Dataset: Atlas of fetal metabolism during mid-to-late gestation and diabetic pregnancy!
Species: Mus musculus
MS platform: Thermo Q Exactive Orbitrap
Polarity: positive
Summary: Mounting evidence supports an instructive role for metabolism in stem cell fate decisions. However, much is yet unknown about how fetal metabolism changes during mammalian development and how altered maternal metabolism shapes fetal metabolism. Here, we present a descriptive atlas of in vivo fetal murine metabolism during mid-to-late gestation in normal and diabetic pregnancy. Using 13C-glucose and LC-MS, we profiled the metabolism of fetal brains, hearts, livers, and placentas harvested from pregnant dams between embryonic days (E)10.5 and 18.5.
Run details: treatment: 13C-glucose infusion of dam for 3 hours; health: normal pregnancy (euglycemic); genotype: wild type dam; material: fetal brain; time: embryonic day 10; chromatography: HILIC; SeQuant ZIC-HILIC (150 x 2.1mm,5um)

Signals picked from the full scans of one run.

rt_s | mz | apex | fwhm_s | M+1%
1375 | 432.2370 | 1.5e5 | 20 | 28
1375 | 212.0907 | 1.3e5 | 20 | -
1375 | 278.2108 | 1.2e5 | 20 | 17
1375 | 415.2104 | 9.4e4 | 20 | 26
1375 | 295.2373 | 6.0e4 | 20 | -
1375 | 212.0865 | 5.4e4 | 30 | -
1375 | 272.2579 | 4.3e4 | 20 | -
1375 | 258.2422 | 4.2e4 | 20 | -
1375 | 332.2786 | 3.8e4 | 20 | -
1375 | 304.2475 | 3.5e4 | 27 | -
1375 | 215.0937 | 3.1e4 | 330 | -
1375 | 447.9131 | 3.0e4 | 17 | -
1375 | 222.1485 | 3.0e4 | 23 | -
1375 | 315.2522 | 3.0e4 | 23 | -
1375 | 235.0799 | 3.0e4 | 37 | -
1375 | 318.2995 | 2.7e4 | 20 | -
1375 | 449.9106 | 2.7e4 | 17 | -
1375 | 375.9364 | 2.7e4 | 30 | -
1375 | 432.8842 | 2.5e4 | 13 | -
1375 | 430.8869 | 2.5e4 | 20 | -
1375 | 267.2059 | 2.4e4 | 23 | -
1375 | 293.2216 | 2.2e4 | 23 | -
1375 | 258.2058 | 2.2e4 | 23 | -
1375 | 445.9167 | 2.1e4 | 17 | -
1375 | 373.9442 | 2.1e4 | 269 | -
1375 | 353.2654 | 2.1e4 | 17 | -
1375 | 212.0810 | 2.0e4 | 145 | -
1375 | 246.1958 | 2.0e4 | 24 | -
1375 | 198.1851 | 1.9e4 | 24 | -
1375 | 370.9813 | 1.8e4 | 31 | -
1375 | 297.1591 | 1.8e4 | 23 | -
1375 | 262.2373 | 1.8e4 | 20 | -
1375 | 313.1895 | 1.8e4 | 20 | -
1375 | 166.0861 | 1.7e4 | 27 | -
1375 | 348.3098 | 1.7e4 | 17 | -
1375 | 545.9976 | 1.7e4 | 23 | -
1375 | 230.2109 | 1.7e4 | 17 | -
1375 | 316.2838 | 1.6e4 | 23 | -
1375 | 376.3411 | 1.6e4 | 20 | -
1375 | 353.2061 | 1.6e4 | 27 | -
1375 | 316.1873 | 1.6e4 | 20 | -
1375 | 306.2994 | 1.5e4 | 20 | -
1375 | 249.1848 | 1.5e4 | 20 | -
1375 | 286.2736 | 1.4e4 | 17 | -
1375 | 331.0014 | 1.3e4 | 30 | -
1375 | 255.2314 | 1.3e4 | 27 | -
1375 | 328.2012 | 1.3e4 | 20 | -
1375 | 336.3253 | 1.2e4 | 13 | -
1375 | 315.1490 | 1.2e4 | 34 | -
1375 | 201.1846 | 1.2e4 | 27 | -
1375 | 268.1900 | 1.2e4 | 34 | -
1375 | 294.2058 | 1.2e4 | 20 | -
1375 | 232.1902 | 1.2e4 | 20 | -
1375 | 451.9078 | 1.2e4 | 13 | -
1375 | 299.2573 | 1.1e4 | 17 | -
1375 | 265.1906 | 1.1e4 | 17 | -
1375 | 253.1905 | 1.0e4 | 17 | -
1375 | 188.1643 | 9.9e3 | 30 | -
1375 | 166.9747 | 9.6e3 | 110 | -
1375 | 283.2625 | 9.6e3 | 13 | -
1375 | 352.9705 | 9.3e3 | 17 | -
1375 | 380.3360 | 8.5e3 | 13 | -
1375 | 526.4302 | 8.1e3 | 13 | -
1375 | 541.0420 | 7.8e3 | 41 | -
1375 | 296.0507 | 7.4e3 | 30 | -
1378 | 117.0700 | 9.6e4 | 23 | 9
1378 | 238.1796 | 9.1e4 | 20 | 17
1378 | 158.1537 | 8.5e4 | 24 | -
1378 | 228.2318 | 6.2e4 | 20 | -
1378 | 224.2005 | 5.9e4 | 20 | -
1378 | 212.1266 | 5.5e4 | 20 | -
1378 | 205.0857 | 5.4e4 | 23 | -
1378 | 212.0593 | 5.4e4 | 20 | -
1378 | 330.1691 | 4.8e4 | 24 | -
1378 | 231.1160 | 3.6e4 | 20 | -
1378 | 405.1987 | 3.4e4 | 23 | -
1378 | 186.1850 | 3.3e4 | 20 | -
1378 | 406.2214 | 3.0e4 | 27 | 31
1378 | 244.2265 | 2.9e4 | 23 | -
1378 | 200.1642 | 2.6e4 | 27 | -
1378 | 214.1798 | 2.5e4 | 23 | -
1378 | 216.1955 | 2.5e4 | 20 | -
1378 | 300.2889 | 2.5e4 | 20 | -
1378 | 423.2481 | 2.2e4 | 27 | -
1378 | 370.2327 | 2.1e4 | 27 | -
1378 | 381.2964 | 2.0e4 | 20 | -
1378 | 234.1848 | 2.0e4 | 23 | -
1378 | 162.1122 | 1.9e4 | 23 | -
1378 | 251.1751 | 1.9e4 | 20 | -
1378 | 144.1381 | 1.8e4 | 24 | -
1378 | 161.0959 | 1.7e4 | 23 | -
1378 | 212.0746 | 1.7e4 | 17 | -
1378 | 226.1796 | 1.7e4 | 24 | -
1378 | 219.0985 | 1.6e4 | 17 | -
1378 | 428.8903 | 1.6e4 | 13 | -
1378 | 212.0510 | 1.6e4 | 34 | -
1378 | 310.2004 | 1.6e4 | 23 | -
1378 | 211.1691 | 1.5e4 | 27 | -
1378 | 261.1590 | 1.5e4 | 27 | -
1378 | 174.1487 | 1.4e4 | 27 | -
1378 | 680.4784 | 1.4e4 | 17 | -
1378 | 256.2264 | 1.4e4 | 20 | -
1378 | 212.1174 | 1.4e4 | 27 | -
1378 | 335.1569 | 1.3e4 | 27 | -
1378 | 91.0547 | 1.3e4 | 17 | -
1378 | 154.1224 | 1.2e4 | 27 | -
1378 | 146.1173 | 1.2e4 | 31 | -
1378 | 163.0751 | 1.1e4 | 27 | -
1378 | 240.1956 | 1.1e4 | 20 | -
1378 | 212.1116 | 1.1e4 | 48 | -
1378 | 243.1373 | 9.1e3 | 20 | -
1378 | 223.1687 | 8.8e3 | 13 | -
1378 | 209.1534 | 8.5e3 | 13 | -
1378 | 225.1845 | 8.5e3 | 17 | -
1378 | 179.1063 | 8.1e3 | 30 | -
1378 | 116.1071 | 8.0e3 | 52 | -
1378 | 149.0596 | 7.6e3 | 34 | -
1378 | 143.0700 | 6.5e3 | 348 | -
1381 | 249.1956 | 1.4e5 | 20 | 16
1381 | 256.2629 | 9.0e4 | 20 | 19
1381 | 250.1797 | 8.6e4 | 20 | 14
1381 | 338.3408 | 6.5e4 | 20 | 20
1381 | 200.2007 | 5.6e4 | 17 | -
1381 | 212.1747 | 5.0e4 | 31 | -
1381 | 172.1693 | 4.6e4 | 20 | -
1381 | 210.1851 | 3.8e4 | 24 | -
1381 | 220.1691 | 3.5e4 | 20 | -
1381 | 151.0864 | 3.0e4 | 24 | -
1381 | 180.1016 | 2.7e4 | 27 | -
1381 | 225.1956 | 2.4e4 | 24 | -
1381 | 433.3559 | 2.3e4 | 21 | -
1381 | 214.2162 | 2.3e4 | 17 | -
1381 | 177.1271 | 2.0e4 | 31 | -
1381 | 242.2472 | 1.8e4 | 13 | -
1381 | 284.2941 | 1.7e4 | 24 | -
1381 | 241.0853 | 1.7e4 | 20 | -
1381 | 223.1800 | 1.7e4 | 20 | -
1381 | 194.1537 | 1.6e4 | 20 | -
1381 | 384.2203 | 1.5e4 | 27 | -
1381 | 222.1847 | 1.4e4 | 20 | -
1381 | 165.1020 | 1.4e4 | 27 | -
1381 | 318.9379 | 1.4e4 | 45 | -
1381 | 264.2064 | 1.3e4 | 17 | -
1381 | 230.1172 | 1.3e4 | 24 | -
1381 | 156.1381 | 1.2e4 | 34 | -
1381 | 182.1173 | 1.2e4 | 27 | -
1381 | 264.1952 | 1.1e4 | 17 | -
1381 | 299.3047 | 1.1e4 | 85 | -
1381 | 263.2113 | 1.1e4 | 13 | -
1381 | 208.1693 | 1.0e4 | 13 | -
1381 | 209.0598 | 9.6e3 | 13 | -
1381 | 168.1380 | 9.6e3 | 172 | -
1381 | 119.0856 | 8.2e3 | 37 | -
1381 | 176.1068 | 8.0e3 | 14 | -
1385 | 169.1333 | 6.6e4 | 31 | -
1385 | 236.0732 | 5.9e4 | 24 | -
1385 | 188.9574 | 4.3e4 | 28 | -
1385 | 190.9570 | 4.2e4 | 24 | -
1385 | 181.1332 | 3.1e4 | 20 | -
1385 | 236.2005 | 2.5e4 | 17 | -
1385 | 400.8866 | 2.1e4 | 53 | -
1385 | 313.9823 | 1.6e4 | 92 | -
1385 | 162.0912 | 1.6e4 | 24 | -
1385 | 219.0469 | 1.6e4 | 17 | -
1385 | 226.1220 | 1.3e4 | 21 | -
1385 | 166.1224 | 8.7e3 | 14 | -
1385 | 164.1068 | 8.2e3 | 14 | -
1388 | 220.1327 | 9.8e4 | 21 | 13
1388 | 202.1224 | 8.5e4 | 17 | -
1388 | 195.1853 | 2.5e4 | 17 | -
1388 | 181.1696 | 2.3e4 | 17 | -
1388 | 245.2008 | 1.6e4 | 14 | -
1388 | 250.9871 | 1.5e4 | 14 | -
1388 | 139.1228 | 1.5e4 | 24 | -
1388 | 136.0755 | 1.2e4 | 45 | -
1388 | 216.1381 | 9.8e3 | 14 | -
1388 | 204.1380 | 7.9e3 | 14 | -
1392 | 218.2110 | 7.4e4 | 21 | -
1392 | 158.0962 | 2.9e4 | 17 | -
1392 | 226.1587 | 1.8e4 | 21 | -
1392 | 198.0910 | 1.4e4 | 18 | -
1392 | 195.1127 | 1.3e4 | 28 | -
1392 | 219.1487 | 1.2e4 | 68 | -
1392 | 186.9521 | 8.6e3 | 133 | -
1392 | 308.0901 | 7.7e3 | 97 | -
1392 | 313.3202 | 7.6e3 | 18 | -
1395 | 122.0601 | 8.2e4 | 25 | 7
1395 | 184.1693 | 1.8e4 | 32 | -
1395 | 144.0806 | 1.6e4 | 21 | -
1395 | 614.5698 | 9.7e3 | 47 | -
1395 | 234.0906 | 6.2e3 | 133 | -
1399 | 138.0660 | 2.2e4 | 46 | -
1399 | 198.0549 | 1.0e4 | 14 | -
1399 | 147.0550 | 5.9e3 | 21 | -
1399 | 208.9342 | 5.8e3 | 123 | -
1399 | 240.0474 | 4.7e3 | 29 | -
1399 | 120.0236 | 4.0e3 | 18 | -
1406 | 171.1201 | 5.5e3 | 36 | -
1406 | 642.6011 | 5.5e3 | 50 | -
1406 | 85.0513 | 4.1e3 | 65 | -
1410 | 164.9703 | 6.6e3 | 159 | -
1410 | 474.8921 | 3.4e3 | 18 | -
1413 | 212.1757 | 3.3e4 | 80 | -
1413 | 391.9593 | 2.0e4 | 232 | -
1413 | 184.0727 | 5.9e3 | 90 | -
1413 | 298.3459 | 5.8e3 | 33 | -
1413 | 151.0322 | 5.7e3 | 22 | -
1413 | 193.1696 | 4.0e3 | 14 | -
1413 | 361.2111 | 3.8e3 | 101 | -
1413 | 104.0988 | 3.8e3 | 18 | -
1413 | 397.9145 | 3.1e3 | 25 | -
1417 | 214.9831 | 6.7e3 | 219 | -
1417 | 171.1062 | 3.8e3 | 40 | -
1420 | 270.3145 | 6.8e3 | 43 | -
1420 | 518.8987 | 3.6e3 | 51 | -
1424 | 242.2835 | 2.0e4 | 54 | 17
1424 | 392.9587 | 5.0e3 | 119 | -
1424 | 331.1722 | 3.9e3 | 68 | -
1424 | 212.0517 | 3.7e3 | 33 | -
1428 | 178.9859 | 2.7e4 | 187 | -
1428 | 214.2523 | 1.7e4 | 61 | -
1428 | 213.1953 | 4.3e3 | 32 | -
1428 | 268.1030 | 3.3e3 | 47 | -
1428 | 260.1483 | 3.2e3 | 32 | -
1431 | 193.0016 | 4.4e4 | 173 | -
1431 | 180.9813 | 1.0e4 | 158 | -
1431 | 196.0125 | 7.9e3 | 187 | -
1431 | 181.9967 | 6.4e3 | 141 | -
1431 | 194.1538 | 4.5e3 | 40 | -
1431 | 201.1481 | 4.0e3 | 72 | -
1435 | 169.0016 | 7.0e3 | 159 | -
1435 | 238.1990 | 3.6e3 | 40 | -
1438 | 347.1952 | 2.8e3 | 25 | -
1442 | 194.9970 | 1.8e4 | 162 | -
1449 | 210.0279 | 8.2e3 | 148 | -
1449 | 244.2627 | 4.9e3 | 36 | -
1449 | 170.1540 | 4.2e3 | 72 | -
1449 | 513.9436 | 4.0e3 | 94 | -
1453 | 207.0172 | 5.8e3 | 151 | -
1453 | 198.0077 | 3.7e3 | 58 | -
1453 | 215.2110 | 3.5e3 | 32 | -
1453 | 199.1325 | 3.3e3 | 18 | -
1457 | 310.2000 | 3.4e3 | 36 | -
1460 | 212.1363 | 4.1e3 | 32 | -
1460 | 141.1271 | 3.6e3 | 50 | -
1460 | 242.1382 | 3.4e3 | 36 | -
1464 | 243.1947 | 4.2e3 | 105 | -
1464 | 246.1694 | 3.7e3 | 25 | -
1471 | 495.9330 | 5.4e3 | 116 | -
1471 | 167.1469 | 4.3e3 | 87 | -
1471 | 344.0334 | 4.0e3 | 54 | -
1471 | 143.0700 | 3.9e3 | 29 | -
1471 | 229.1261 | 3.9e3 | 144 | -
1471 | 149.0596 | 3.7e3 | 76 | -
1471 | 333.1882 | 3.7e3 | 29 | -
1471 | 164.1068 | 3.5e3 | 50 | -
1471 | 194.1288 | 3.2e3 | 72 | -
1471 | 150.0759 | 3.1e3 | 29 | -
1474 | 171.1200 | 5.7e3 | 79 | -
1474 | 239.1282 | 5.1e3 | 112 | -
1474 | 239.2361 | 4.6e3 | 72 | -
1474 | 219.1949 | 4.4e3 | 232 | -
1474 | 468.3879 | 3.9e3 | 108 | -
1474 | 192.1380 | 3.5e3 | 29 | -
1474 | 224.2002 | 3.4e3 | 40 | -
1474 | 327.1696 | 2.8e3 | 36 | -
1478 | 209.1530 | 4.4e3 | 105 | -
1478 | 161.0958 | 3.9e3 | 58 | -
1478 | 452.3932 | 3.9e3 | 72 | -
1478 | 380.3357 | 3.5e3 | 79 | -
1478 | 136.1047 | 3.3e3 | 51 | -
1482 | 223.1684 | 4.1e3 | 112 | -
1485 | 215.1384 | 3.4e3 | 36 | -
1485 | 193.1430 | 3.4e3 | 98 | -
1485 | 326.2064 | 2.9e3 | 14 | -
1489 | 258.2784 | 5.3e3 | 61 | -
1489 | 285.1797 | 4.1e3 | 112 | -
1492 | 238.1991 | 3.9e3 | 58 | -
1496 | 212.1740 | 2.6e4 | 22 | -
1496 | 536.1639 | 3.7e3 | 25 | -
1496 | 231.1584 | 3.4e3 | 72 | -
1500 | 245.2102 | 3.9e3 | 137 | -
1503 | 239.1484 | 6.6e3 | 250 | -
1503 | 288.1950 | 4.2e3 | 65 | -
1503 | 241.2158 | 4.1e3 | 65 | -
1503 | 287.2207 | 4.1e3 | 65 | -
1503 | 241.1788 | 3.5e3 | 76 | -
1507 | 268.1535 | 4.7e3 | 186 | -
1507 | 190.1435 | 3.9e3 | 22 | -
1511 | 212.0598 | 1.5e4 | 32 | -
1511 | 171.1201 | 6.9e3 | 36 | -
1511 | 208.1271 | 3.5e3 | 51 | -
1514 | 194.1536 | 5.4e3 | 50 | -
1514 | 254.1492 | 3.8e3 | 32 | -
1514 | 260.1485 | 3.8e3 | 61 | -
1514 | 155.0811 | 3.4e3 | 25 | -
1518 | 230.2473 | 6.3e4 | 44 | 15
1518 | 224.0909 | 3.9e3 | 65 | -
1518 | 138.0911 | 3.7e3 | 119 | -
1522 | 280.1535 | 4.8e3 | 225 | -
1522 | 149.0595 | 3.6e3 | 40 | -
1522 | 416.2136 | 3.6e3 | 33 | -
1525 | 304.2989 | 1.4e4 | 54 | -
1525 | 167.0814 | 3.9e3 | 25 | -
1525 | 208.1544 | 3.6e3 | 51 | -
1529 | 371.3145 | 4.5e3 | 190 | -
1529 | 309.1799 | 4.4e3 | 144 | -
1529 | 287.2206 | 4.2e3 | 85 | -
1529 | 148.0965 | 3.9e3 | 46 | -
1529 | 195.1129 | 3.9e3 | 58 | -
1532 | 171.1046 | 6.5e3 | 169 | -
1532 | 171.1063 | 6.4e3 | 94 | -
1532 | 140.0703 | 4.2e3 | 168 | -
1532 | 422.1833 | 4.2e3 | 32 | -
1532 | 247.2259 | 3.8e3 | 94 | -
1536 | 171.1713 | 1.3e4 | 128 | -
1536 | 171.0880 | 1.0e4 | 61 | -
1536 | 366.2095 | 4.6e3 | 225 | -
1536 | 268.1030 | 4.3e3 | 47 | -
1536 | 390.9630 | 4.2e3 | 32 | -
1536 | 199.0964 | 3.9e3 | 90 | -
1536 | 196.1175 | 3.7e3 | 47 | -
1536 | 115.0948 | 3.6e3 | 29 | -
1540 | 212.1356 | 1.0e4 | 39 | -
1540 | 171.1234 | 3.7e3 | 35 | -
1540 | 154.1223 | 3.6e3 | 14 | -
1543 | 212.1267 | 3.3e4 | 21 | -
1543 | 202.2161 | 3.0e4 | 36 | -
1543 | 228.2680 | 8.0e3 | 64 | -
1543 | 212.0710 | 7.7e3 | 93 | -
1543 | 171.1201 | 7.1e3 | 36 | -
1543 | 171.1053 | 6.2e3 | 64 | -
1543 | 265.1655 | 4.5e3 | 214 | -
1547 | 212.1767 | 3.8e4 | 90 | -
1547 | 324.1433 | 3.9e3 | 129 | -
1547 | 215.1384 | 3.8e3 | 18 | -
1547 | 138.0911 | 3.5e3 | 32 | -
1553 | 179.1063 | 4.7e3 | 236 | -
1553 | 87.0445 | 4.2e3 | 198 | -
1553 | 193.1430 | 3.8e3 | 35 | -
1557 | 241.1788 | 4.8e3 | 14 | -
1557 | 240.1352 | 4.4e3 | 135 | -
1557 | 209.1530 | 4.1e3 | 99 | -
1557 | 231.1584 | 4.1e3 | 82 | -
1557 | 104.0593 | 4.0e3 | 39 | -
1557 | 178.1152 | 3.7e3 | 22 | -
1561 | 212.0518 | 1.1e4 | 22 | -
1561 | 294.1325 | 3.8e3 | 64 | -
1561 | 285.1798 | 3.7e3 | 21 | -
1561 | 136.1119 | 3.6e3 | 39 | -
1564 | 240.1223 | 4.0e3 | 18 | -
1564 | 192.1381 | 3.9e3 | 49 | -
1564 | 308.0901 | 3.9e3 | 36 | -
1568 | 212.0612 | 3.2e4 | 61 | -
1568 | 212.0777 | 7.1e3 | 133 | -
1568 | 239.1283 | 5.2e3 | 93 | -
1568 | 257.2212 | 4.4e3 | 158 | -
1571 | 200.2368 | 7.7e3 | 96 | -
1571 | 171.1203 | 7.7e3 | 21 | -
1571 | 174.0758 | 4.6e3 | 32 | -
1571 | 376.3409 | 3.7e3 | 32 | -
1571 | 388.3409 | 3.6e3 | 21 | -
1571 | 288.1949 | 3.5e3 | 28 | -
1575 | 212.0149 | 2.8e4 | 25 | -
1575 | 194.1288 | 4.1e3 | 118 | -
1578 | 213.1953 | 6.7e3 | 89 | -
1578 | 227.1634 | 4.4e3 | 229 | -
1582 | 225.1840 | 3.5e3 | 25 | -
1586 | 212.1287 | 3.4e4 | 39 | -
1586 | 212.0582 | 2.5e4 | 28 | -
1586 | 214.2162 | 5.9e3 | 53 | -
1586 | 104.0824 | 4.4e3 | 60 | -
1586 | 316.2835 | 4.4e3 | 225 | -
1586 | 193.1430 | 3.9e3 | 25 | -
1586 | 538.0110 | 3.8e3 | 29 | -
1589 | 158.1901 | 3.2e4 | 67 | -
1589 | 174.1849 | 6.1e3 | 46 | -
1589 | 238.1991 | 4.1e3 | 57 | -
1589 | 199.0964 | 4.1e3 | 29 | -
1589 | 241.2158 | 3.6e3 | 18 | -
1593 | 319.1654 | 4.7e3 | 175 | -
1593 | 190.1435 | 4.2e3 | 64 | -
1593 | 252.0488 | 4.1e3 | 28 | -
1593 | 170.0811 | 3.6e3 | 21 | -
1593 | 112.0507 | 3.6e3 | 49 | -
1593 | 155.0811 | 3.5e3 | 50 | -
1596 | 186.2213 | 3.7e4 | 139 | 13
1600 | 247.2260 | 4.0e3 | 82 | -
1600 | 241.1791 | 3.7e3 | 39 | -
1607 | 177.0854 | 4.6e3 | 243 | -
1610 | 343.2046 | 5.0e3 | 197 | -
1610 | 258.2056 | 4.0e3 | 89 | -
1614 | 212.0125 | 4.0e4 | 60 | -
1614 | 194.1540 | 5.0e3 | 39 | -
1614 | 257.2213 | 4.3e3 | 14 | -
1614 | 153.0504 | 4.0e3 | 92 | -
1614 | 164.1280 | 3.9e3 | 46 | -
1614 | 205.1432 | 3.8e3 | 21 | -
1614 | 240.1224 | 3.5e3 | 49 | -
1617 | 212.0713 | 6.7e3 | 42 | -
